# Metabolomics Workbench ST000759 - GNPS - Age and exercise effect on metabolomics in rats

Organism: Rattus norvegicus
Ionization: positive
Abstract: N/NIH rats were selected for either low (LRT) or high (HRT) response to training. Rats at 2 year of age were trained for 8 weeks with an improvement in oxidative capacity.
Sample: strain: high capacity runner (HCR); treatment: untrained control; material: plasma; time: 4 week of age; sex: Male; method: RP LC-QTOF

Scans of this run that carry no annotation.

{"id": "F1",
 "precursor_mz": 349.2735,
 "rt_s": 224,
 "ions": [[349.2726, 100.00], [331.9980, 7.10], [296.9212, 6.96], [331.3066, 5.51], [289.1992, 2.75], [286.8947, 2.74], [220.1090, 2.40], [331.9479, 2.21], [314.9271, 2.15], [265.1623, 1.97], [149.0179, 1.97], [262.1578, 1.96], [88.1166, 1.90], [113.0618, 0.86], [107.0843, 0.84], [86.0998, 0.75], [331.9620, 0.74], [205.0972, 0.58]]}

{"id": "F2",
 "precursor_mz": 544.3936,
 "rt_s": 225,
 "ions": [[544.3926, 100.00], [484.1243, 17.14], [88.1137, 12.63], [184.0727, 9.70], [527.3429, 7.15], [527.4256, 3.58], [469.1083, 3.37], [440.1253, 3.27], [413.2754, 3.11], [509.3181, 1.76], [422.1235, 1.60], [227.0862, 1.17], [154.0984, 0.97], [527.3980, 0.89]]}

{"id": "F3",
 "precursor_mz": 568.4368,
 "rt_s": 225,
 "ions": [[568.4342, 100.00], [88.1126, 28.98], [184.0743, 4.97], [327.2937, 2.46], [550.3895, 1.99], [497.4401, 1.51], [515.4454, 1.35], [133.0666, 0.98], [256.3039, 0.81], [508.3726, 0.77], [100.1121, 0.68], [550.3647, 0.60]]}

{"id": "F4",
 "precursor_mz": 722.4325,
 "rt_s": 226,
 "ions": [[722.4224, 100.00], [413.2639, 10.53], [88.1127, 9.03], [617.1744, 6.81], [662.3903, 2.67], [662.3564, 1.89], [291.2309, 1.55], [314.1433, 1.49], [705.2219, 1.38], [705.4008, 1.38], [662.4244, 1.33], [623.3199, 1.29], [177.1082, 1.26], [705.2526, 1.15], [705.4841, 1.03], [662.2214, 1.00], [617.2053, 0.97], [616.1678, 0.96]]}

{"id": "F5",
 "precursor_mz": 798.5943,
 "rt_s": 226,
 "ions": [[391.2834, 100.00], [149.0225, 22.68], [798.5854, 15.62], [279.1577, 9.59], [167.0333, 7.27], [408.3062, 3.74], [261.1466, 3.67], [113.1314, 2.12]]}

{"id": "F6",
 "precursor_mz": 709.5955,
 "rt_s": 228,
 "ions": [[425.3122, 100.00], [709.5961, 54.25], [692.5662, 28.71], [175.1317, 7.02], [233.1742, 5.08], [117.0911, 3.90], [291.2201, 3.10], [651.3842, 2.63], [647.3576, 2.50], [59.0529, 2.08]]}

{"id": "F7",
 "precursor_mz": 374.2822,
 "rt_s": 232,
 "ions": [[374.2809, 100.00], [88.1130, 38.04], [357.3036, 21.37], [356.9315, 10.68], [357.1102, 10.68], [328.9977, 10.25], [193.9225, 7.87], [339.2826, 6.94], [102.1256, 5.71], [69.0696, 1.57]]}

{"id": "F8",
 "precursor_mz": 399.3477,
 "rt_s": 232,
 "ions": [[299.1642, 100.00], [338.9707, 99.56], [199.0759, 74.83], [88.1123, 67.52], [381.3138, 54.96], [256.9642, 50.37], [129.0535, 34.86], [312.1896, 18.42], [381.3307, 18.32], [173.0922, 16.46], [382.2012, 16.31], [382.3723, 16.31], [57.0756, 14.97], [234.8989, 12.78], [102.1262, 12.20], [83.0826, 11.41], [301.1478, 10.86], [111.0409, 9.89]]}

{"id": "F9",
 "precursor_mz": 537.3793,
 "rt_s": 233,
 "ions": [[537.3812, 100.00], [385.2860, 86.66], [504.1153, 50.24], [129.0560, 31.32], [403.3228, 22.07], [146.1505, 18.59], [403.2911, 16.84], [403.3052, 16.45], [88.1235, 15.75], [367.2864, 10.72], [69.0318, 10.46], [148.0712, 10.21], [281.0490, 9.38], [207.0336, 8.05], [89.1180, 7.92], [88.1149, 7.88], [59.0625, 6.45], [519.3392, 6.37]]}

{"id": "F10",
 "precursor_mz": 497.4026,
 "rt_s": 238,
 "ions": [[497.4003, 100.00], [59.0630, 25.17], [415.2747, 18.63], [184.0734, 6.34], [480.3854, 3.15], [413.2636, 2.60], [437.2933, 2.51], [437.1788, 2.00], [437.3361, 2.00], [414.2856, 1.95], [62.9883, 1.90], [88.1120, 1.87], [377.1938, 1.86], [377.2787, 1.86], [479.4130, 1.75], [462.3738, 1.72], [453.2686, 1.70], [185.0852, 1.63]]}

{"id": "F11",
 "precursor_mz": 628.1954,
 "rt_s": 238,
 "ions": [[371.1009, 100.00], [355.0688, 98.05], [628.2003, 90.19], [445.1237, 31.93], [281.0498, 26.98], [223.0649, 21.02], [267.0021, 20.45], [429.0920, 18.91], [341.0204, 18.54], [593.1552, 9.91], [611.2961, 8.65], [207.0334, 7.66], [297.0811, 7.47], [238.1522, 5.05], [611.1690, 4.51], [593.1823, 3.98], [149.0438, 3.71], [619.8735, 3.41]]}

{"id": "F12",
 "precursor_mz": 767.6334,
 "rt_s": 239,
 "ions": [[483.3536, 100.00], [767.6363, 68.65], [750.6094, 36.43], [175.1326, 8.09], [233.1733, 5.55], [117.0901, 4.13], [291.2190, 3.80], [349.2582, 2.26]]}

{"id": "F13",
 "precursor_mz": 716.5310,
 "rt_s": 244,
 "ions": [[716.5321, 100.00], [617.1828, 23.66], [391.2847, 15.40], [699.3754, 14.09], [326.3424, 12.92], [177.0907, 12.90], [149.0222, 7.01], [565.2996, 5.38], [431.2311, 3.21], [616.1772, 2.95], [119.0854, 2.53], [503.2859, 2.35], [707.9240, 2.35], [279.1566, 2.17], [699.5146, 2.12], [167.0345, 2.07], [417.2263, 1.92], [563.2803, 1.44]]}

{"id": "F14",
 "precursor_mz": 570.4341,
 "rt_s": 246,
 "ions": [[570.4376, 100.00], [177.0904, 31.71], [517.4600, 9.79], [489.4679, 9.14], [371.2101, 6.98], [553.4850, 6.59], [535.4676, 4.91], [133.0654, 3.00], [510.2296, 2.75], [413.2669, 2.65], [377.3422, 1.92], [499.4640, 1.77], [553.4059, 1.73], [535.3676, 1.70], [365.2385, 1.52], [180.1444, 1.48], [499.4341, 1.45], [553.4369, 1.40]]}

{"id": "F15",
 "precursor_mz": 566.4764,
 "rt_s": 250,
 "ions": [[566.4780, 100.00], [88.1127, 27.81], [369.3533, 10.36], [548.3824, 6.11], [479.3869, 4.80], [507.2572, 3.45], [451.4449, 3.03], [531.4448, 2.81], [549.4109, 2.61], [219.1754, 2.47], [413.2664, 1.77], [184.0734, 1.75], [549.3051, 1.47], [549.3538, 1.30], [100.1103, 1.25], [391.2853, 1.24], [549.4694, 1.22], [506.2245, 1.17]]}

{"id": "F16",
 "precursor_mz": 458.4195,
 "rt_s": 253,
 "ions": [[458.4199, 100.00], [88.1127, 91.36], [398.2990, 70.17], [423.3645, 21.88], [286.1703, 10.31], [173.0480, 8.67], [397.2969, 8.62], [441.3249, 7.59], [285.1698, 6.58], [191.1370, 4.70], [135.1157, 3.87], [441.3779, 3.72], [315.1950, 3.52], [156.0330, 3.45], [149.1292, 3.38], [173.1322, 3.27], [137.1336, 3.07], [441.4010, 2.98]]}

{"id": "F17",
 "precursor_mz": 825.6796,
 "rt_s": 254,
 "ions": [[541.3955, 100.00], [825.6802, 79.93], [808.6542, 36.69], [175.1327, 7.37], [233.1743, 6.48], [291.2183, 4.63], [117.0915, 3.67], [349.2609, 2.81]]}

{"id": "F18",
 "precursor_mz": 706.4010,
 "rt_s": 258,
 "ions": [[706.4005, 100.00], [88.1126, 20.17], [646.1857, 4.53], [309.2798, 3.99], [413.2715, 3.47], [644.3983, 3.36], [184.0710, 2.38], [689.4897, 2.34], [316.1829, 1.81], [702.2080, 1.35], [316.2868, 1.27], [644.2598, 1.03], [621.4150, 1.02], [413.2579, 0.93], [603.2981, 0.75], [591.5068, 0.74], [149.0232, 0.62], [391.2873, 0.60]]}

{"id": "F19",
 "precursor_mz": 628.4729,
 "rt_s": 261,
 "ions": [[569.3561, 100.00], [611.4316, 96.18], [177.0900, 36.34], [415.2371, 10.66], [119.0849, 10.04], [371.1023, 7.18], [485.3507, 7.15], [104.1067, 7.00], [423.3782, 6.93], [355.0728, 6.80], [355.2109, 6.80], [587.4218, 5.39], [593.4311, 5.13], [238.1538, 5.01], [497.2798, 4.83], [568.3503, 4.59], [413.2647, 4.16], [626.3888, 3.76]]}

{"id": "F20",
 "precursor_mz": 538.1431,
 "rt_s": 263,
 "ions": [[223.0634, 100.00], [281.0518, 93.02], [521.1200, 53.42], [207.0316, 48.90], [538.1454, 42.11], [299.0609, 17.53], [297.0826, 13.73], [503.1050, 12.92], [415.0304, 4.51], [191.0019, 2.96], [283.0419, 2.48], [248.9903, 2.37], [520.3556, 2.24]]}

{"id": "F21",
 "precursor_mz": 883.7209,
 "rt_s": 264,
 "ions": [[599.4379, 100.00], [883.7239, 91.60], [866.6935, 38.75], [175.1326, 7.81], [233.1741, 6.81], [291.2176, 4.34], [117.0914, 3.70], [349.2613, 2.98], [407.2977, 2.40]]}

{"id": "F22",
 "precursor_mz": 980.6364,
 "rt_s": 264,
 "ions": [[980.6307, 100.00], [309.2810, 47.63], [976.6283, 16.24], [974.9561, 8.51], [976.3705, 7.18], [643.2941, 6.48], [133.0845, 6.14], [974.9169, 6.12], [972.3710, 5.84], [310.2809, 5.40], [415.2552, 4.94], [283.1783, 4.87], [177.1120, 4.82], [476.3097, 4.65], [459.2846, 4.47], [371.2191, 4.43], [784.5856, 4.29], [360.3228, 4.28]]}

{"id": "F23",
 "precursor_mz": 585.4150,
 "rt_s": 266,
 "ions": [[585.4131, 100.00], [177.0894, 46.23], [178.0960, 20.53], [372.2130, 8.07], [508.3423, 5.37], [371.2140, 4.65], [133.0655, 3.77], [498.2820, 3.49], [134.0672, 3.39], [568.4373, 2.92], [436.3227, 1.71], [465.0284, 1.32], [248.0091, 1.29], [371.1964, 1.25], [361.3311, 1.16], [185.0202, 1.11], [250.1681, 0.97], [523.3040, 0.93]]}

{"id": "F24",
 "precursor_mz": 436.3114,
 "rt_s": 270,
 "ions": [[376.2892, 100.00], [149.0235, 56.92], [391.2852, 53.98], [374.2724, 12.54], [279.1603, 9.51], [167.0333, 9.01], [419.1609, 5.01], [261.1528, 3.25], [98.9765, 3.12], [113.1343, 2.23]]}

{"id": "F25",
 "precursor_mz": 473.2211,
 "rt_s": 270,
 "ions": [[417.1594, 100.00], [473.2217, 53.56], [413.2653, 19.10], [361.0968, 9.82], [147.0207, 8.97], [229.0014, 4.44], [305.0335, 4.04], [165.0292, 3.68], [147.1161, 3.42], [210.9916, 2.33], [361.1931, 2.08]]}

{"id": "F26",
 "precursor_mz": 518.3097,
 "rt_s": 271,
 "ions": [[518.3166, 100.00], [360.3237, 84.08], [458.2956, 29.15], [180.9782, 13.44], [100.1119, 7.04], [473.3248, 4.57], [417.1583, 3.58], [398.2913, 3.50], [474.2480, 2.29], [417.1669, 2.15]]}

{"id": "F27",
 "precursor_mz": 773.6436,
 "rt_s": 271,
 "ions": [[436.3092, 100.00], [773.6451, 66.02], [376.2909, 7.32], [436.4031, 6.93], [435.4004, 6.78], [391.2844, 5.84], [184.0724, 5.28], [713.4147, 3.08]]}

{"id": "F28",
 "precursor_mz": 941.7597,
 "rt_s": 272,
 "ions": [[657.4781, 100.00], [941.7632, 96.09], [924.7301, 32.47], [175.1322, 6.39], [233.1747, 5.74], [291.2178, 3.51], [407.2988, 2.94], [349.2588, 2.84], [117.0915, 2.71]]}

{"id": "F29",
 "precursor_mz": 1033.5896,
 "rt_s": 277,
 "ions": [[643.2943, 100.00], [413.2666, 51.24], [617.1820, 2.48]]}

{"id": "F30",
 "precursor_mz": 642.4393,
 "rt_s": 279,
 "ions": [[625.3227, 100.00], [642.4394, 20.28], [625.4099, 17.07], [513.1971, 11.58], [569.2594, 11.38], [512.1949, 8.65], [505.3514, 6.15], [568.2565, 4.35], [385.2932, 3.65], [119.0851, 3.57], [624.3194, 2.70], [487.3428, 2.42], [457.1337, 2.09]]}
